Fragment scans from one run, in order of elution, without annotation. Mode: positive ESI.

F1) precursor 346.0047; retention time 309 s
(97.962 m/z, 147)
(101.956 m/z, 132)
(102.130 m/z, 124)
(110.966 m/z, 32)
(111.089 m/z, 92)
(112.008 m/z, 37)
(112.098 m/z, 661)
(113.088 m/z, 261)
(116.943 m/z, 86)
(151.899 m/z, 89)
(159.006 m/z, 52)
(230.002 m/z, 46)
(258.031 m/z, 167)
(300.786 m/z, 63)
(302.014 m/z, 1000)
(303.001 m/z, 63)
(324.138 m/z, 124)
(346.006 m/z, 299)

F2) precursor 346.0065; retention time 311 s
(95.057 m/z, 128)
(97.024 m/z, 148)
(97.062 m/z, 120)
(97.968 m/z, 134)
(98.084 m/z, 123)
(99.090 m/z, 107)
(100.091 m/z, 107)
(100.963 m/z, 104)
(101.956 m/z, 104)
(112.096 m/z, 1000)
(114.093 m/z, 63)
(116.985 m/z, 120)
(127.955 m/z, 82)
(156.079 m/z, 93)
(204.040 m/z, 93)
(286.026 m/z, 117)
(302.024 m/z, 612)
(346.006 m/z, 126)

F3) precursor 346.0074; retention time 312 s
(95.071 m/z, 72)
(96.954 m/z, 117)
(97.079 m/z, 207)
(99.992 m/z, 117)
(105.956 m/z, 93)
(111.098 m/z, 186)
(112.098 m/z, 334)
(113.955 m/z, 74)
(114.100 m/z, 61)
(115.973 m/z, 101)
(123.946 m/z, 106)
(145.004 m/z, 66)
(259.025 m/z, 88)
(264.138 m/z, 93)
(301.045 m/z, 58)
(302.014 m/z, 1000)
(303.015 m/z, 109)
(346.012 m/z, 180)

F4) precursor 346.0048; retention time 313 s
(72.039 m/z, 90)
(95.053 m/z, 72)
(97.072 m/z, 318)
(97.959 m/z, 90)
(99.095 m/z, 171)
(111.087 m/z, 271)
(112.091 m/z, 704)
(113.102 m/z, 265)
(128.993 m/z, 156)
(130.005 m/z, 118)
(146.957 m/z, 100)
(259.032 m/z, 224)
(289.910 m/z, 125)
(300.311 m/z, 56)
(302.019 m/z, 1000)
(303.033 m/z, 171)
(304.050 m/z, 187)
(344.022 m/z, 93)

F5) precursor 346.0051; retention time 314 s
(97.079 m/z, 191)
(99.088 m/z, 145)
(111.086 m/z, 145)
(111.986 m/z, 117)
(112.106 m/z, 290)
(113.958 m/z, 101)
(115.978 m/z, 128)
(130.992 m/z, 52)
(148.976 m/z, 205)
(257.028 m/z, 71)
(258.023 m/z, 183)
(259.042 m/z, 139)
(261.094 m/z, 57)
(301.775 m/z, 49)
(302.016 m/z, 1000)
(303.025 m/z, 107)
(325.823 m/z, 57)
(346.005 m/z, 161)

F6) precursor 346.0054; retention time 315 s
(89.934 m/z, 121)
(97.084 m/z, 95)
(99.086 m/z, 345)
(101.956 m/z, 124)
(111.108 m/z, 141)
(112.097 m/z, 669)
(116.981 m/z, 109)
(132.937 m/z, 124)
(148.980 m/z, 109)
(149.990 m/z, 118)
(172.036 m/z, 109)
(243.019 m/z, 121)
(258.043 m/z, 250)
(264.724 m/z, 115)
(301.050 m/z, 101)
(302.023 m/z, 1000)
(303.018 m/z, 172)
(346.002 m/z, 218)

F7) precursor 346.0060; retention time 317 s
(84.953 m/z, 153)
(97.074 m/z, 263)
(100.956 m/z, 64)
(111.089 m/z, 167)
(112.095 m/z, 617)
(113.126 m/z, 111)
(114.964 m/z, 66)
(130.997 m/z, 54)
(136.979 m/z, 82)
(220.216 m/z, 49)
(241.909 m/z, 47)
(258.026 m/z, 296)
(259.026 m/z, 96)
(259.123 m/z, 104)
(302.018 m/z, 1000)
(306.017 m/z, 99)
(309.124 m/z, 59)
(346.009 m/z, 198)

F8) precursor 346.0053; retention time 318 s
(98.072 m/z, 60)
(111.083 m/z, 63)
(111.990 m/z, 63)
(112.098 m/z, 281)
(113.127 m/z, 76)
(114.959 m/z, 76)
(129.992 m/z, 67)
(132.017 m/z, 80)
(154.023 m/z, 43)
(157.001 m/z, 61)
(258.039 m/z, 86)
(261.019 m/z, 65)
(276.883 m/z, 67)
(283.950 m/z, 110)
(300.129 m/z, 47)
(301.715 m/z, 39)
(302.017 m/z, 1000)
(303.019 m/z, 134)

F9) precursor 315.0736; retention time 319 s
(110.904 m/z, 141)
(289.103 m/z, 136)
(297.879 m/z, 29)
(298.208 m/z, 31)
(299.062 m/z, 76)
(315.073 m/z, 1000)

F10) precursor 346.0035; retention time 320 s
(71.911 m/z, 213)
(97.071 m/z, 268)
(98.084 m/z, 126)
(99.078 m/z, 142)
(102.116 m/z, 129)
(111.088 m/z, 290)
(112.097 m/z, 603)
(112.965 m/z, 126)
(113.103 m/z, 165)
(132.002 m/z, 142)
(133.994 m/z, 129)
(136.054 m/z, 161)
(138.986 m/z, 158)
(140.993 m/z, 126)
(243.007 m/z, 142)
(258.038 m/z, 564)
(302.017 m/z, 1000)
(310.177 m/z, 155)

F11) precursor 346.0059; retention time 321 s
(97.069 m/z, 252)
(99.090 m/z, 177)
(100.945 m/z, 160)
(111.075 m/z, 144)
(112.098 m/z, 899)
(118.940 m/z, 111)
(123.944 m/z, 157)
(146.009 m/z, 137)
(157.065 m/z, 124)
(160.079 m/z, 157)
(258.020 m/z, 173)
(258.090 m/z, 137)
(300.006 m/z, 137)
(302.014 m/z, 1000)
(302.146 m/z, 118)
(303.016 m/z, 252)
(304.023 m/z, 180)
(327.207 m/z, 111)

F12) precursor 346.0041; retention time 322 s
(95.053 m/z, 191)
(96.052 m/z, 144)
(97.070 m/z, 525)
(99.096 m/z, 191)
(102.945 m/z, 104)
(111.089 m/z, 151)
(112.095 m/z, 1000)
(116.940 m/z, 194)
(125.959 m/z, 130)
(128.985 m/z, 155)
(186.043 m/z, 133)
(256.021 m/z, 68)
(258.018 m/z, 166)
(261.024 m/z, 144)
(301.808 m/z, 83)
(302.021 m/z, 493)
(303.037 m/z, 245)
(311.237 m/z, 68)

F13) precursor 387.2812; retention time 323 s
(97.056 m/z, 705)
(105.070 m/z, 170)
(109.061 m/z, 1000)
(109.914 m/z, 307)
(111.039 m/z, 523)
(129.107 m/z, 352)
(178.947 m/z, 114)
(253.199 m/z, 398)
(271.266 m/z, 273)
(272.198 m/z, 170)
(303.000 m/z, 773)
(324.005 m/z, 250)
(327.952 m/z, 148)
(354.252 m/z, 80)
(371.024 m/z, 250)

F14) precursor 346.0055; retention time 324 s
(97.080 m/z, 103)
(97.948 m/z, 136)
(98.079 m/z, 124)
(99.088 m/z, 293)
(101.971 m/z, 103)
(111.088 m/z, 251)
(112.100 m/z, 426)
(116.948 m/z, 233)
(127.970 m/z, 91)
(145.016 m/z, 118)
(158.015 m/z, 169)
(258.022 m/z, 843)
(259.030 m/z, 115)
(262.922 m/z, 130)
(302.015 m/z, 1000)
(303.028 m/z, 423)
(304.020 m/z, 91)
(346.002 m/z, 372)

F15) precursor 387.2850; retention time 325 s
(95.074 m/z, 248)
(99.070 m/z, 121)
(109.067 m/z, 557)
(112.097 m/z, 275)
(112.963 m/z, 154)
(123.111 m/z, 309)
(129.047 m/z, 221)
(165.003 m/z, 262)
(271.210 m/z, 269)
(289.973 m/z, 335)
(290.206 m/z, 188)
(293.029 m/z, 154)
(293.798 m/z, 121)
(354.800 m/z, 94)
(355.031 m/z, 302)
(357.167 m/z, 134)
(375.315 m/z, 168)
(387.290 m/z, 1000)

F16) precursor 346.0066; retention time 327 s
(95.051 m/z, 133)
(96.059 m/z, 106)
(97.072 m/z, 257)
(99.081 m/z, 185)
(101.960 m/z, 123)
(111.002 m/z, 94)
(111.086 m/z, 163)
(112.106 m/z, 304)
(129.989 m/z, 89)
(133.990 m/z, 123)
(171.079 m/z, 136)
(257.997 m/z, 101)
(276.061 m/z, 91)
(302.023 m/z, 1000)
(312.168 m/z, 91)
(328.073 m/z, 96)
(342.162 m/z, 94)
(346.009 m/z, 81)

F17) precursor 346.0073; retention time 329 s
(97.062 m/z, 291)
(99.084 m/z, 142)
(99.977 m/z, 108)
(101.954 m/z, 132)
(102.046 m/z, 132)
(102.982 m/z, 122)
(110.967 m/z, 61)
(111.089 m/z, 365)
(112.096 m/z, 892)
(112.878 m/z, 47)
(113.096 m/z, 54)
(148.951 m/z, 142)
(257.026 m/z, 112)
(258.020 m/z, 257)
(301.009 m/z, 135)
(301.242 m/z, 64)
(302.023 m/z, 1000)
(303.036 m/z, 122)

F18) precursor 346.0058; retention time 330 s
(97.070 m/z, 187)
(98.075 m/z, 187)
(110.068 m/z, 111)
(111.089 m/z, 237)
(112.099 m/z, 622)
(114.976 m/z, 187)
(118.081 m/z, 202)
(129.978 m/z, 84)
(132.979 m/z, 149)
(134.982 m/z, 92)
(164.962 m/z, 92)
(258.031 m/z, 454)
(267.938 m/z, 130)
(302.025 m/z, 1000)
(303.017 m/z, 317)
(315.778 m/z, 115)
(316.696 m/z, 126)
(323.884 m/z, 160)

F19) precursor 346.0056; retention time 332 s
(95.057 m/z, 240)
(97.070 m/z, 422)
(101.961 m/z, 227)
(107.095 m/z, 351)
(111.091 m/z, 1000)
(112.096 m/z, 721)
(114.928 m/z, 240)
(130.993 m/z, 500)
(150.988 m/z, 175)
(200.013 m/z, 357)
(243.016 m/z, 208)
(258.031 m/z, 799)
(288.927 m/z, 240)
(302.014 m/z, 903)
(303.020 m/z, 442)
(327.196 m/z, 201)
(329.087 m/z, 175)
(337.378 m/z, 201)

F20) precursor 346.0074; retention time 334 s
(84.948 m/z, 54)
(94.056 m/z, 107)
(97.071 m/z, 261)
(99.943 m/z, 94)
(111.090 m/z, 152)
(112.095 m/z, 607)
(113.109 m/z, 107)
(116.959 m/z, 96)
(117.986 m/z, 87)
(132.949 m/z, 76)
(157.004 m/z, 58)
(165.029 m/z, 71)
(258.024 m/z, 217)
(265.930 m/z, 62)
(284.139 m/z, 74)
(302.017 m/z, 1000)
(303.061 m/z, 80)
(328.312 m/z, 85)

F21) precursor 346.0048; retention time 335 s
(97.072 m/z, 208)
(99.083 m/z, 93)
(99.962 m/z, 80)
(111.083 m/z, 128)
(112.102 m/z, 365)
(114.964 m/z, 96)
(115.975 m/z, 101)
(133.988 m/z, 77)
(134.966 m/z, 72)
(143.974 m/z, 67)
(146.949 m/z, 99)
(159.966 m/z, 104)
(258.024 m/z, 472)
(300.031 m/z, 75)
(302.022 m/z, 1000)
(302.902 m/z, 69)
(303.024 m/z, 77)
(305.052 m/z, 80)

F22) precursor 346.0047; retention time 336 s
(97.072 m/z, 126)
(99.089 m/z, 203)
(101.978 m/z, 49)
(111.089 m/z, 481)
(112.098 m/z, 295)
(114.963 m/z, 97)
(116.981 m/z, 100)
(122.968 m/z, 120)
(129.973 m/z, 126)
(131.972 m/z, 115)
(258.050 m/z, 166)
(283.237 m/z, 83)
(285.110 m/z, 40)
(285.963 m/z, 80)
(302.023 m/z, 1000)
(303.037 m/z, 183)
(317.055 m/z, 92)
(327.217 m/z, 95)

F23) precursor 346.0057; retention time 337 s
(96.062 m/z, 153)
(97.068 m/z, 343)
(97.959 m/z, 118)
(100.951 m/z, 137)
(102.962 m/z, 112)
(111.102 m/z, 252)
(112.095 m/z, 726)
(113.956 m/z, 165)
(115.128 m/z, 122)
(123.112 m/z, 143)
(158.976 m/z, 106)
(240.033 m/z, 100)
(258.025 m/z, 203)
(259.026 m/z, 103)
(300.030 m/z, 109)
(302.022 m/z, 1000)
(303.047 m/z, 150)
(344.013 m/z, 115)

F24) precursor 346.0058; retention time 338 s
(82.073 m/z, 146)
(97.074 m/z, 599)
(101.955 m/z, 102)
(111.089 m/z, 180)
(112.097 m/z, 1000)
(113.104 m/z, 136)
(114.959 m/z, 109)
(127.986 m/z, 146)
(128.976 m/z, 122)
(133.952 m/z, 170)
(199.030 m/z, 122)
(258.021 m/z, 350)
(259.027 m/z, 88)
(259.099 m/z, 112)
(300.049 m/z, 160)
(302.020 m/z, 568)
(303.017 m/z, 112)
(308.285 m/z, 78)

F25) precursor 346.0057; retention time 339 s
(95.053 m/z, 177)
(97.070 m/z, 222)
(98.073 m/z, 86)
(99.081 m/z, 74)
(102.049 m/z, 124)
(109.973 m/z, 115)
(111.971 m/z, 119)
(112.102 m/z, 616)
(113.100 m/z, 103)
(114.966 m/z, 67)
(141.976 m/z, 76)
(157.014 m/z, 95)
(258.019 m/z, 260)
(259.027 m/z, 64)
(300.352 m/z, 74)
(302.025 m/z, 1000)
(303.023 m/z, 129)
(304.019 m/z, 122)

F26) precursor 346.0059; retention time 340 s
(97.070 m/z, 561)
(98.071 m/z, 81)
(99.076 m/z, 77)
(110.900 m/z, 77)
(111.090 m/z, 207)
(112.097 m/z, 595)
(113.962 m/z, 68)
(130.994 m/z, 155)
(136.991 m/z, 90)
(157.031 m/z, 34)
(176.082 m/z, 59)
(258.030 m/z, 133)
(283.988 m/z, 95)
(302.015 m/z, 1000)
(302.833 m/z, 32)
(320.802 m/z, 56)
(321.941 m/z, 38)
(346.005 m/z, 430)

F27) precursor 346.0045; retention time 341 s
(95.054 m/z, 159)
(97.080 m/z, 180)
(98.075 m/z, 143)
(99.087 m/z, 143)
(100.974 m/z, 188)
(112.099 m/z, 829)
(113.075 m/z, 122)
(114.044 m/z, 143)
(131.967 m/z, 151)
(132.957 m/z, 118)
(149.963 m/z, 151)
(258.031 m/z, 453)
(259.028 m/z, 188)
(262.970 m/z, 151)
(287.045 m/z, 163)
(302.020 m/z, 1000)
(303.020 m/z, 425)
(335.231 m/z, 184)

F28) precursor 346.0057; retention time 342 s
(86.096 m/z, 117)
(97.067 m/z, 287)
(100.094 m/z, 107)
(111.095 m/z, 177)
(112.094 m/z, 927)
(113.957 m/z, 227)
(115.974 m/z, 139)
(121.060 m/z, 126)
(131.001 m/z, 120)
(142.991 m/z, 120)
(156.994 m/z, 180)
(258.031 m/z, 265)
(284.172 m/z, 132)
(285.007 m/z, 123)
(302.020 m/z, 1000)
(303.120 m/z, 189)
(327.181 m/z, 114)
(330.083 m/z, 136)

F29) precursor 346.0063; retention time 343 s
(63.942 m/z, 150)
(82.939 m/z, 93)
(96.061 m/z, 83)
(99.090 m/z, 143)
(99.971 m/z, 160)
(103.951 m/z, 93)
(111.100 m/z, 297)
(112.100 m/z, 560)
(133.980 m/z, 173)
(174.982 m/z, 167)
(230.021 m/z, 87)
(258.030 m/z, 247)
(300.025 m/z, 157)
(302.011 m/z, 1000)
(302.110 m/z, 113)
(303.014 m/z, 273)
(320.034 m/z, 160)
(344.021 m/z, 123)

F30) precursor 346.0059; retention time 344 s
(94.952 m/z, 106)
(96.951 m/z, 161)
(97.072 m/z, 459)
(111.085 m/z, 339)
(112.097 m/z, 684)
(113.104 m/z, 216)
(119.973 m/z, 257)
(132.984 m/z, 183)
(147.057 m/z, 115)
(157.030 m/z, 202)
(258.027 m/z, 592)
(259.958 m/z, 234)
(300.157 m/z, 156)
(301.906 m/z, 106)
(302.018 m/z, 1000)
(303.254 m/z, 110)
(304.169 m/z, 119)
(343.046 m/z, 138)

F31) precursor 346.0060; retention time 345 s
(97.071 m/z, 321)
(97.966 m/z, 121)
(111.087 m/z, 102)
(112.093 m/z, 954)
(113.093 m/z, 341)
(116.980 m/z, 131)
(125.979 m/z, 72)
(133.987 m/z, 157)
(138.040 m/z, 72)
(147.999 m/z, 111)
(186.931 m/z, 138)
(210.933 m/z, 125)
(258.028 m/z, 633)
(276.016 m/z, 89)
(301.766 m/z, 89)
(302.017 m/z, 1000)
(303.006 m/z, 220)
(328.059 m/z, 102)

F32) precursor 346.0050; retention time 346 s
(97.026 m/z, 176)
(99.085 m/z, 101)
(111.086 m/z, 201)
(112.092 m/z, 291)
(113.068 m/z, 115)
(113.958 m/z, 89)
(114.960 m/z, 81)
(115.128 m/z, 131)
(116.944 m/z, 103)
(134.974 m/z, 89)
(146.960 m/z, 148)
(152.997 m/z, 117)
(258.026 m/z, 402)
(302.016 m/z, 1000)
(303.063 m/z, 103)
(304.034 m/z, 101)
(313.047 m/z, 98)
(324.120 m/z, 126)

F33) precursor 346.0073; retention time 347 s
(110.065 m/z, 87)
(112.095 m/z, 825)
(114.140 m/z, 56)
(116.976 m/z, 168)
(127.963 m/z, 164)
(130.963 m/z, 105)
(243.006 m/z, 150)
(258.030 m/z, 308)
(258.116 m/z, 203)
(277.047 m/z, 126)
(298.823 m/z, 59)
(302.011 m/z, 1000)
(302.298 m/z, 63)
(302.917 m/z, 45)
(303.022 m/z, 336)
(304.073 m/z, 136)
(305.013 m/z, 171)
(328.815 m/z, 87)

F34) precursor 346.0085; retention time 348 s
(112.095 m/z, 1000)
(129.005 m/z, 123)
(145.007 m/z, 107)
(150.976 m/z, 253)
(168.188 m/z, 43)
(200.010 m/z, 206)
(214.205 m/z, 178)
(257.013 m/z, 115)
(258.028 m/z, 312)
(261.006 m/z, 134)
(287.036 m/z, 107)
(302.015 m/z, 885)
(303.016 m/z, 372)
(303.294 m/z, 119)
(304.115 m/z, 91)
(305.099 m/z, 71)
(344.246 m/z, 99)
(346.012 m/z, 190)

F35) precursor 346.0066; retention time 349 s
(98.070 m/z, 250)
(100.973 m/z, 112)
(109.961 m/z, 128)
(111.089 m/z, 487)
(112.091 m/z, 330)
(114.974 m/z, 109)
(116.997 m/z, 90)
(132.078 m/z, 115)
(146.994 m/z, 112)
(150.993 m/z, 138)
(172.984 m/z, 160)
(247.996 m/z, 90)
(258.025 m/z, 276)
(259.067 m/z, 90)
(269.105 m/z, 103)
(302.025 m/z, 1000)
(303.014 m/z, 266)
(304.008 m/z, 160)

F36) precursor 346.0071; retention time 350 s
(95.061 m/z, 87)
(97.072 m/z, 396)
(111.089 m/z, 604)
(112.096 m/z, 870)
(113.982 m/z, 214)
(114.974 m/z, 219)
(125.963 m/z, 133)
(139.994 m/z, 84)
(147.979 m/z, 92)
(171.015 m/z, 125)
(172.028 m/z, 89)
(186.051 m/z, 99)
(258.031 m/z, 130)
(260.048 m/z, 79)
(302.022 m/z, 1000)
(303.020 m/z, 166)
(304.005 m/z, 112)
(344.223 m/z, 94)

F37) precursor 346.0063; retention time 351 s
(97.067 m/z, 103)
(99.089 m/z, 120)
(101.955 m/z, 84)
(111.085 m/z, 135)
(112.099 m/z, 646)
(114.969 m/z, 88)
(126.132 m/z, 52)
(127.970 m/z, 98)
(132.989 m/z, 57)
(164.998 m/z, 125)
(230.001 m/z, 59)
(258.005 m/z, 88)
(302.023 m/z, 1000)
(303.033 m/z, 201)
(304.012 m/z, 130)
(319.162 m/z, 118)
(328.193 m/z, 93)
(346.004 m/z, 57)

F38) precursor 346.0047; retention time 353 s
(75.076 m/z, 70)
(95.053 m/z, 93)
(97.076 m/z, 119)
(98.983 m/z, 75)
(99.947 m/z, 171)
(100.977 m/z, 75)
(110.063 m/z, 124)
(112.101 m/z, 318)
(116.947 m/z, 88)
(124.988 m/z, 209)
(127.986 m/z, 132)
(140.966 m/z, 109)
(171.017 m/z, 93)
(283.987 m/z, 70)
(302.018 m/z, 1000)
(303.036 m/z, 176)
(304.052 m/z, 75)
(346.005 m/z, 158)

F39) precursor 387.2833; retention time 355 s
(98.061 m/z, 166)
(101.080 m/z, 194)
(109.071 m/z, 255)
(111.050 m/z, 174)
(119.083 m/z, 174)
(271.182 m/z, 49)
(272.193 m/z, 162)
(291.895 m/z, 125)
(302.021 m/z, 97)
(303.011 m/z, 117)
(305.007 m/z, 93)
(307.009 m/z, 81)
(323.989 m/z, 170)
(324.985 m/z, 186)
(339.925 m/z, 158)
(351.277 m/z, 105)
(355.020 m/z, 202)
(387.286 m/z, 1000)

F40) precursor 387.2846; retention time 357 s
(97.073 m/z, 348)
(99.135 m/z, 77)
(105.061 m/z, 121)
(109.061 m/z, 174)
(110.089 m/z, 202)
(117.059 m/z, 97)
(177.108 m/z, 178)
(289.220 m/z, 142)
(297.969 m/z, 150)
(301.008 m/z, 215)
(324.003 m/z, 231)
(333.145 m/z, 178)
(337.791 m/z, 57)
(346.019 m/z, 97)
(355.015 m/z, 69)
(357.923 m/z, 150)
(371.217 m/z, 125)
(387.282 m/z, 1000)

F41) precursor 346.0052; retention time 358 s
(97.072 m/z, 308)
(98.078 m/z, 109)
(110.096 m/z, 118)
(111.095 m/z, 101)
(112.100 m/z, 1000)
(113.960 m/z, 251)
(114.915 m/z, 112)
(124.945 m/z, 127)
(126.991 m/z, 142)
(161.979 m/z, 112)
(172.038 m/z, 112)
(260.026 m/z, 130)
(285.006 m/z, 101)
(300.070 m/z, 163)
(302.020 m/z, 695)
(303.030 m/z, 331)
(310.872 m/z, 115)
(346.007 m/z, 104)

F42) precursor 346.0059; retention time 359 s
(99.083 m/z, 299)
(102.066 m/z, 130)
(111.982 m/z, 107)
(112.100 m/z, 699)
(116.985 m/z, 156)
(127.081 m/z, 116)
(128.004 m/z, 104)
(129.029 m/z, 93)
(169.017 m/z, 84)
(186.035 m/z, 107)
(230.990 m/z, 99)
(258.019 m/z, 212)
(259.030 m/z, 183)
(267.854 m/z, 87)
(286.005 m/z, 101)
(300.041 m/z, 104)
(302.015 m/z, 1000)
(346.003 m/z, 278)

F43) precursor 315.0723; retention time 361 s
(136.082 m/z, 286)
(261.162 m/z, 260)
(270.124 m/z, 149)
(274.846 m/z, 136)
(296.790 m/z, 84)
(299.846 m/z, 65)
(315.073 m/z, 1000)

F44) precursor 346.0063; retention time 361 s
(97.070 m/z, 98)
(99.090 m/z, 134)
(99.936 m/z, 204)
(101.957 m/z, 183)
(112.100 m/z, 458)
(114.999 m/z, 57)
(116.981 m/z, 93)
(127.038 m/z, 120)
(199.040 m/z, 79)
(229.988 m/z, 125)
(258.026 m/z, 324)
(275.884 m/z, 68)
(293.116 m/z, 98)
(300.031 m/z, 112)
(301.697 m/z, 55)
(302.022 m/z, 1000)
(303.020 m/z, 335)
(305.017 m/z, 144)

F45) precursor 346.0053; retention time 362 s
(92.021 m/z, 83)
(97.069 m/z, 240)
(98.049 m/z, 249)
(99.088 m/z, 348)
(111.098 m/z, 225)
(112.103 m/z, 415)
(113.093 m/z, 141)
(114.985 m/z, 117)
(117.961 m/z, 135)
(131.004 m/z, 117)
(232.014 m/z, 145)
(258.033 m/z, 172)
(300.061 m/z, 98)
(302.021 m/z, 1000)
(303.017 m/z, 735)
(327.245 m/z, 108)
(330.051 m/z, 123)
(346.010 m/z, 132)

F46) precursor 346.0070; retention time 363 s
(84.061 m/z, 117)
(97.064 m/z, 339)
(99.943 m/z, 111)
(105.061 m/z, 111)
(110.983 m/z, 120)
(111.963 m/z, 108)
(112.100 m/z, 630)
(113.100 m/z, 117)
(113.987 m/z, 130)
(145.982 m/z, 120)
(171.993 m/z, 95)
(201.999 m/z, 92)
(258.025 m/z, 396)
(259.054 m/z, 82)
(282.810 m/z, 95)
(302.020 m/z, 1000)
(303.017 m/z, 307)
(316.100 m/z, 89)

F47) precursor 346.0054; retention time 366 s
(97.063 m/z, 296)
(98.077 m/z, 159)
(100.954 m/z, 199)
(112.099 m/z, 739)
(115.977 m/z, 203)
(116.957 m/z, 168)
(117.954 m/z, 164)
(145.983 m/z, 181)
(147.022 m/z, 243)
(258.030 m/z, 217)
(259.030 m/z, 128)
(276.058 m/z, 150)
(301.161 m/z, 137)
(302.025 m/z, 1000)
(303.038 m/z, 332)
(304.014 m/z, 159)
(312.169 m/z, 146)
(327.872 m/z, 199)

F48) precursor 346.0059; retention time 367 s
(95.053 m/z, 182)
(97.069 m/z, 403)
(98.082 m/z, 221)
(98.975 m/z, 173)
(99.088 m/z, 177)
(111.089 m/z, 697)
(112.097 m/z, 1000)
(113.095 m/z, 216)
(116.964 m/z, 186)
(119.968 m/z, 238)
(131.967 m/z, 359)
(132.986 m/z, 177)
(159.967 m/z, 238)
(172.023 m/z, 165)
(258.019 m/z, 537)
(302.015 m/z, 827)
(303.023 m/z, 411)
(344.019 m/z, 173)

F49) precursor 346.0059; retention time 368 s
(97.065 m/z, 132)
(98.062 m/z, 139)
(99.082 m/z, 178)
(112.094 m/z, 421)
(113.099 m/z, 88)
(115.973 m/z, 81)
(141.061 m/z, 88)
(148.976 m/z, 117)
(172.020 m/z, 99)
(217.024 m/z, 95)
(258.010 m/z, 95)
(281.138 m/z, 95)
(282.022 m/z, 101)
(283.996 m/z, 86)
(286.949 m/z, 123)
(287.957 m/z, 90)
(302.023 m/z, 1000)
(346.004 m/z, 205)

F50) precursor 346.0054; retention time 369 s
(96.964 m/z, 135)
(97.071 m/z, 305)
(99.087 m/z, 247)
(111.092 m/z, 249)
(112.099 m/z, 511)
(116.978 m/z, 97)
(125.983 m/z, 79)
(136.049 m/z, 120)
(137.022 m/z, 102)
(186.040 m/z, 115)
(201.991 m/z, 86)
(258.034 m/z, 89)
(296.341 m/z, 84)
(302.023 m/z, 1000)
(303.018 m/z, 173)
(304.015 m/z, 71)
(323.889 m/z, 86)
(344.014 m/z, 109)

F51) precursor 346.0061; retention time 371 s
(97.072 m/z, 216)
(98.073 m/z, 89)
(98.988 m/z, 104)
(110.085 m/z, 124)
(111.089 m/z, 204)
(112.095 m/z, 687)
(113.095 m/z, 296)
(116.951 m/z, 109)
(117.064 m/z, 172)
(118.969 m/z, 89)
(128.950 m/z, 254)
(162.983 m/z, 107)
(186.030 m/z, 101)
(186.111 m/z, 115)
(256.023 m/z, 92)
(258.039 m/z, 243)
(302.015 m/z, 1000)
(302.125 m/z, 121)

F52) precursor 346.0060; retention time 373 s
(94.955 m/z, 115)
(97.071 m/z, 246)
(99.089 m/z, 269)
(103.965 m/z, 177)
(111.090 m/z, 354)
(112.094 m/z, 466)
(113.092 m/z, 174)
(114.969 m/z, 115)
(125.977 m/z, 138)
(130.000 m/z, 164)
(202.950 m/z, 121)
(203.915 m/z, 125)
(240.021 m/z, 128)
(248.032 m/z, 121)
(258.029 m/z, 236)
(288.212 m/z, 138)
(302.014 m/z, 1000)
(303.031 m/z, 193)

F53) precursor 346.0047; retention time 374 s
(97.069 m/z, 394)
(99.081 m/z, 261)
(99.938 m/z, 101)
(111.103 m/z, 251)
(111.974 m/z, 118)
(112.097 m/z, 857)
(113.104 m/z, 300)
(113.965 m/z, 150)
(114.002 m/z, 143)
(114.927 m/z, 115)
(115.970 m/z, 122)
(130.076 m/z, 132)
(172.039 m/z, 171)
(258.030 m/z, 679)
(259.039 m/z, 129)
(291.175 m/z, 94)
(301.029 m/z, 125)
(302.016 m/z, 1000)

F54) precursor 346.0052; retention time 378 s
(85.067 m/z, 83)
(98.056 m/z, 125)
(99.089 m/z, 190)
(111.089 m/z, 360)
(112.104 m/z, 143)
(113.097 m/z, 114)
(113.973 m/z, 101)
(134.026 m/z, 78)
(144.991 m/z, 83)
(146.001 m/z, 101)
(155.073 m/z, 98)
(171.015 m/z, 83)
(258.024 m/z, 246)
(302.018 m/z, 1000)
(303.023 m/z, 159)
(306.139 m/z, 78)
(329.243 m/z, 65)
(344.007 m/z, 81)

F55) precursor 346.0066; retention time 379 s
(97.071 m/z, 571)
(98.077 m/z, 181)
(99.090 m/z, 181)
(101.955 m/z, 118)
(107.081 m/z, 294)
(111.100 m/z, 286)
(112.097 m/z, 1000)
(112.955 m/z, 156)
(113.112 m/z, 248)
(113.963 m/z, 256)
(116.983 m/z, 260)
(119.087 m/z, 143)
(142.993 m/z, 185)
(259.051 m/z, 164)
(288.970 m/z, 172)
(302.020 m/z, 916)
(303.021 m/z, 765)
(307.191 m/z, 122)

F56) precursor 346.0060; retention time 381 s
(95.047 m/z, 76)
(97.071 m/z, 184)
(98.080 m/z, 117)
(99.088 m/z, 84)
(111.084 m/z, 67)
(112.096 m/z, 184)
(113.090 m/z, 136)
(127.993 m/z, 92)
(143.079 m/z, 120)
(169.000 m/z, 84)
(216.016 m/z, 99)
(256.029 m/z, 96)
(258.031 m/z, 63)
(259.052 m/z, 99)
(268.051 m/z, 69)
(284.029 m/z, 61)
(302.020 m/z, 1000)
(303.015 m/z, 155)

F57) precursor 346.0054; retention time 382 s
(56.972 m/z, 168)
(89.898 m/z, 212)
(97.071 m/z, 396)
(98.076 m/z, 176)
(111.087 m/z, 524)
(112.100 m/z, 1000)
(114.970 m/z, 184)
(141.039 m/z, 200)
(217.031 m/z, 176)
(258.030 m/z, 724)
(259.022 m/z, 212)
(261.006 m/z, 172)
(285.196 m/z, 172)
(302.023 m/z, 740)
(303.026 m/z, 224)
(307.273 m/z, 200)
(328.086 m/z, 184)
(328.183 m/z, 180)

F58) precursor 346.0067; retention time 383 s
(97.070 m/z, 248)
(100.953 m/z, 150)
(112.097 m/z, 795)
(113.102 m/z, 185)
(113.956 m/z, 173)
(116.979 m/z, 177)
(145.999 m/z, 173)
(151.977 m/z, 157)
(153.005 m/z, 189)
(176.974 m/z, 154)
(256.042 m/z, 146)
(258.029 m/z, 1000)
(263.009 m/z, 142)
(275.043 m/z, 154)
(282.961 m/z, 201)
(284.264 m/z, 165)
(302.013 m/z, 520)
(303.028 m/z, 173)

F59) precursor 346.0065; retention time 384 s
(97.071 m/z, 127)
(100.953 m/z, 89)
(112.093 m/z, 339)
(113.963 m/z, 79)
(132.074 m/z, 79)
(133.986 m/z, 83)
(143.001 m/z, 93)
(145.979 m/z, 79)
(156.082 m/z, 89)
(159.998 m/z, 75)
(258.022 m/z, 190)
(259.008 m/z, 81)
(302.022 m/z, 1000)
(302.239 m/z, 71)
(302.987 m/z, 69)
(304.011 m/z, 85)
(313.221 m/z, 67)
(329.032 m/z, 63)

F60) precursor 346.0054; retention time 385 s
(97.072 m/z, 527)
(99.082 m/z, 254)
(101.956 m/z, 207)
(109.966 m/z, 142)
(111.093 m/z, 858)
(112.095 m/z, 408)
(112.967 m/z, 154)
(113.100 m/z, 213)
(114.986 m/z, 237)
(131.989 m/z, 189)
(143.992 m/z, 237)
(157.042 m/z, 166)
(168.096 m/z, 201)
(258.025 m/z, 385)
(285.035 m/z, 195)
(294.005 m/z, 225)
(302.018 m/z, 1000)
(303.012 m/z, 751)

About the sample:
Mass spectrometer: micrOTOF-Q II
Run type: blank
Dataset: Study on the metabolomics and lipidomics approach of cells infected by SARS-CoV-2 virus
Keywords: mass spectrometry, metabolomics, lipidomics, SARS-CoV-2
MassIVE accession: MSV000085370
